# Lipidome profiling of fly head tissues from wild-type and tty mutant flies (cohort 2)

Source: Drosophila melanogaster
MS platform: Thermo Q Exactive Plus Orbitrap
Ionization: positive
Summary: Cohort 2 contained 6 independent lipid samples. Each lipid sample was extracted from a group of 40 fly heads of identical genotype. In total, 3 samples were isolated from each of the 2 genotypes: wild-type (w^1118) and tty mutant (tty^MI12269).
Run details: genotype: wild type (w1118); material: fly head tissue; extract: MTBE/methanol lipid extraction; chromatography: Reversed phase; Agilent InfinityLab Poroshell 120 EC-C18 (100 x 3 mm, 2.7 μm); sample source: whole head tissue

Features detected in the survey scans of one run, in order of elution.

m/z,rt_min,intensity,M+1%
560.500,13.04,1.9e5,-
549.470,13.04,1.6e5,-
780.504,13.04,1.5e5,-
742.519,13.04,1.2e5,-
913.588,13.04,1.2e5,-
860.538,13.05,3.4e5,-
554.477,13.05,1.7e5,-
814.605,13.05,1.5e5,70
432.404,13.05,1.3e5,-
706.573,13.05,1.3e5,-
711.417,13.06,1.2e5,-
676.490,13.07,9.9e5,47
794.508,13.07,8.9e5,54
552.634,13.07,8.9e5,14
554.514,13.07,4.8e5,36
425.362,13.07,4.7e5,41
470.331,13.07,2.8e5,-
745.004,13.07,2.3e5,-
689.558,13.07,2.3e5,-
437.359,13.07,1.6e5,-
744.503,13.07,1.4e5,-
680.544,13.08,7.5e5,44
603.458,13.08,4.9e5,36
491.409,13.08,4.5e5,35
755.526,13.08,3.4e5,-
710.415,13.08,2.7e5,75
540.534,13.08,2.6e5,44
861.542,13.08,2.3e5,-
649.527,13.08,1.5e5,-
518.492,13.08,1.5e5,-
781.003,13.08,1.3e5,-
685.527,13.08,1.3e5,-
973.688,13.08,1.2e5,104
482.404,13.08,1.2e5,-
779.036,13.09,5.5e5,-
720.537,13.09,5.5e5,-
758.470,13.09,5.0e5,-
768.044,13.09,2.6e5,36
547.375,13.09,1.7e5,47
755.996,13.09,1.4e5,-
